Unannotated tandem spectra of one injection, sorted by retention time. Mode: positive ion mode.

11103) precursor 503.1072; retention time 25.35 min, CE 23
157.867 20
162.191 21
187.795 21
197.873 22
241.087 27
281.052 34
299.062 100
316.259 25
318.303 25
415.037 50

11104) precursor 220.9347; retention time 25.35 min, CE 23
73.018 28
90.977 100
95.909 23
110.068 23

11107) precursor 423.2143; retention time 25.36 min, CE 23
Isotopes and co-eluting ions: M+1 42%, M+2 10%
240.744 6
246.851 6
278.953 6
423.213 100

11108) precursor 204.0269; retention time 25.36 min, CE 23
56.019 12
130.047 11
204.027 100

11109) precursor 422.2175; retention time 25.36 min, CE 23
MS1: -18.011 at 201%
60.900 22
199.852 24
217.834 21
228.959 100
228.975 49

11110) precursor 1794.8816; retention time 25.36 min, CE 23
190.877 71
234.378 88
819.589 83
1030.926 83
1099.736 100

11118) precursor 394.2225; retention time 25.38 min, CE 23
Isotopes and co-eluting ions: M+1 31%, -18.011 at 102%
126.929 71
162.848 65
202.089 97
228.969 100

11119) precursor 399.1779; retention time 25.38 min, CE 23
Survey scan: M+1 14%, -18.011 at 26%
53.943 2
87.975 2
103.093 2
188.825 2
214.899 2
228.971 3
246.746 2
275.279 2
285.902 2
362.834 2
399.177 100

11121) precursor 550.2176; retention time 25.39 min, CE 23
80.896 44
96.012 48
103.976 46
184.234 49
221.092 46
228.965 100
278.308 47
303.970 49

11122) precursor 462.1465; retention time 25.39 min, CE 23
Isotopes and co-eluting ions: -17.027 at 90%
52.251 100
57.722 77
129.091 85
138.695 78
233.133 93
343.639 76
445.149 90

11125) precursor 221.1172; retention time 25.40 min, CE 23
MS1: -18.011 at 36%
90.977 20
202.066 8
221.117 100

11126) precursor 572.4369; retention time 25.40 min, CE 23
89.060 20
133.921 18
158.204 15
179.897 16
190.943 15
191.210 15
228.961 100
228.977 26
473.049 18
502.660 16

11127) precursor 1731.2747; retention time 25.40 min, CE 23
179.210 47
202.089 82
228.964 100
243.773 57
269.392 48
394.289 50
556.463 58
726.304 48
1006.473 50
1228.349 49
1598.481 53

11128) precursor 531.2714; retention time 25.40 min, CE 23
65.989 28
213.911 25
233.100 22
338.388 26
387.387 25
421.088 26
531.272 100

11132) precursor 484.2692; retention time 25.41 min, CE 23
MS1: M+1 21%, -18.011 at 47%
67.042 35
202.066 71
228.958 47
228.971 72
376.804 37
484.275 100

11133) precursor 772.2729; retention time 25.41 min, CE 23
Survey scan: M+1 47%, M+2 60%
167.139 68
202.089 100
228.964 64
298.212 64
396.837 60
398.337 61
452.936 63

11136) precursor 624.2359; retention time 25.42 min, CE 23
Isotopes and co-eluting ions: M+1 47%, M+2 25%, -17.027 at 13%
88.978 100
140.937 69
329.103 80
354.918 78
382.345 77

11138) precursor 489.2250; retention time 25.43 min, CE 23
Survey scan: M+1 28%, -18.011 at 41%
70.879 5
73.936 4
78.022 5
85.050 4
203.085 24
228.967 7
283.921 5
387.262 5
489.225 100

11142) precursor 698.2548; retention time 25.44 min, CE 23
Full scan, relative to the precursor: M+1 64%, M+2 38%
73.889 93
95.062 78
180.146 79
193.053 72
221.084 86
247.823 100
370.060 82
539.816 88
584.281 95

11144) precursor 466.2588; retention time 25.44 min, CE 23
54.077 49
152.106 50
202.089 100
228.968 73
240.853 53
443.008 56

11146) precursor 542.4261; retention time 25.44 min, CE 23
89.060 43
199.029 42
202.089 100
222.147 53
228.967 73
465.751 50

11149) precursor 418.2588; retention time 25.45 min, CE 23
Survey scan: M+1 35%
71.015 68
113.111 56
194.933 61
202.089 91
204.860 63
218.904 57
228.964 100
366.063 61

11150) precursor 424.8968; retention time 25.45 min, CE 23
76.947 59
93.904 60
112.117 66
138.897 66
149.007 61
162.121 63
228.965 100

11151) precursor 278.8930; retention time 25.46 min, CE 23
67.096 28
98.046 26
164.842 33
186.965 25
202.089 51
228.967 100

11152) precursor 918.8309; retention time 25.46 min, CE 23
133.999 51
202.089 100
222.781 56
228.966 72
315.148 47
593.899 58
678.132 56
799.496 53
843.904 48

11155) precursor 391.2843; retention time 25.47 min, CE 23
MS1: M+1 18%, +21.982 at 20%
80.892 100
95.977 86
193.106 96
239.804 93
271.817 99
286.150 94

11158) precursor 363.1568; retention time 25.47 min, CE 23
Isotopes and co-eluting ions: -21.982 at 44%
77.014 15
104.018 14
170.977 14
228.963 18
233.055 21
350.183 14
363.156 100

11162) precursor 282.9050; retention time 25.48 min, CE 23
110.635 82
190.603 77
202.499 76
204.520 100

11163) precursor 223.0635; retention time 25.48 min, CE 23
94.123 21
130.019 19
187.041 20
189.776 21
200.195 21
202.089 38
221.049 18
223.064 100

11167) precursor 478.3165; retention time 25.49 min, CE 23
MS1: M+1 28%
61.056 47
136.163 44
191.854 50
202.089 100
230.004 50
248.025 41
412.277 41

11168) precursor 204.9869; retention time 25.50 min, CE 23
80.080 7
88.978 9
202.089 16
204.987 100

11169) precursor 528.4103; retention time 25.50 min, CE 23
117.143 88
147.991 89
162.870 95
230.754 100
339.799 100

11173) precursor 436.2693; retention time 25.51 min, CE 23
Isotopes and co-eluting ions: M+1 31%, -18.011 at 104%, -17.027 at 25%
53.990 70
76.935 79
83.032 98
97.105 72
124.013 86
228.961 96
242.123 76
258.881 100

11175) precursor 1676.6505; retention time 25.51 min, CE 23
158.319 12
168.233 12
202.089 27
228.966 100
294.326 12
392.970 13
890.796 13
915.740 13
1302.584 14

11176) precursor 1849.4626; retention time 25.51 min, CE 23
150.637 91
160.872 98
171.057 80
348.866 86
567.164 98
601.257 100
1585.767 97
1676.656 100

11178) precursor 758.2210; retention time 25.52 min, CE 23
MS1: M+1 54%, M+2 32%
80.948 6
149.045 12
167.056 9
216.965 5
221.085 11
225.043 18
239.096 20
281.051 27
295.103 6
297.809 5
299.061 100
341.018 12
351.248 5
355.070 42
359.028 31
415.036 41
429.088 55
503.107 48
549.467 5
635.301 4
741.546 5
758.220 10

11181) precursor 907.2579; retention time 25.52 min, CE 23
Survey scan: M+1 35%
96.861 86
107.967 100
139.102 80
228.969 92
438.765 97
452.147 94
481.119 94
509.550 94
553.153 95
769.350 93

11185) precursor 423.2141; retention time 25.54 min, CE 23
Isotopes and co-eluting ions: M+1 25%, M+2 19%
65.084 6
87.969 5
109.017 6
110.076 6
126.918 5
187.972 7
196.919 6
197.183 5
202.066 11
202.089 11
248.311 8
423.214 100

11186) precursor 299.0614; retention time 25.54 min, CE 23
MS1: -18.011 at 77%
225.128 97
228.967 100
256.787 49

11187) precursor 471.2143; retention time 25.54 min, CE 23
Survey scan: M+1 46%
52.989 17
66.948 14
228.963 92
247.223 16
263.067 16
398.433 17
421.900 13
471.213 100

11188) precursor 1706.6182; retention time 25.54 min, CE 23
167.096 19
202.077 100
204.445 17
228.966 20
236.033 16
335.895 17
373.295 18
457.659 17
627.039 17
627.136 17
665.336 22
731.788 18
793.947 19
800.532 20
1259.918 18

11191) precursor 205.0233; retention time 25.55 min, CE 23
46.995 9
91.039 9
116.841 10
202.078 48
203.083 10
205.023 100

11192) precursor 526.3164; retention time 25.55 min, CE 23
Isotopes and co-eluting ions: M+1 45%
113.979 15
120.097 14
202.068 14
202.078 82
228.969 100
316.309 13

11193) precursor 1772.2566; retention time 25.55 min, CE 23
174.453 12
175.121 13
185.480 14
202.078 86
218.862 16
228.963 100
255.776 16
267.307 15
279.694 13
510.027 13
512.648 15
556.893 15
560.548 15
687.097 15

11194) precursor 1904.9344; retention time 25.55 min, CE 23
156.718 16
202.078 100
217.141 18
228.968 18
457.035 18
591.674 18
605.409 18
636.931 19

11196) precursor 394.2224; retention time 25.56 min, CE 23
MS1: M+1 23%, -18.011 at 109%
88.978 22
148.094 16
202.077 100
203.083 17
228.962 18
268.796 17
298.227 16
354.280 19

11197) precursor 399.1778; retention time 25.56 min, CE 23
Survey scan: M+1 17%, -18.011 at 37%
129.155 2
141.007 2
176.999 2
228.963 7
241.858 2
251.255 2
263.195 2
331.975 2
399.177 100

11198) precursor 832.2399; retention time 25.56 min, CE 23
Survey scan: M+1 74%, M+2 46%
107.967 10
165.954 8
179.155 8
202.078 44
228.967 21
239.097 12
281.051 17
289.935 8
299.062 26
355.069 100
429.088 14
491.410 9
630.505 9
752.241 9
825.733 8

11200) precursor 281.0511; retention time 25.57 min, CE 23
58.947 15
131.155 16
158.935 19
183.188 19
202.078 100
265.787 19
281.052 45

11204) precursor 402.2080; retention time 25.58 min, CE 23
88.978 25
202.078 100
239.137 23
320.791 19
373.823 21

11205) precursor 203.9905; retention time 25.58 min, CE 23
88.978 23
127.982 14
202.078 100
203.991 90

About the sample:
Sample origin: Homo sapiens
Mass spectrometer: Thermo Orbitrap Exploris 240
Study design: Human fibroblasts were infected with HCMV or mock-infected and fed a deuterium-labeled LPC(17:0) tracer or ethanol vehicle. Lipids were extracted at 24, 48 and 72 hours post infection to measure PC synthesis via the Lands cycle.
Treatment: mock infection
Material: cultured fibroblast cells
Time: 24 hours post infection
Strain: HFF-hTERT fibroblasts
Sample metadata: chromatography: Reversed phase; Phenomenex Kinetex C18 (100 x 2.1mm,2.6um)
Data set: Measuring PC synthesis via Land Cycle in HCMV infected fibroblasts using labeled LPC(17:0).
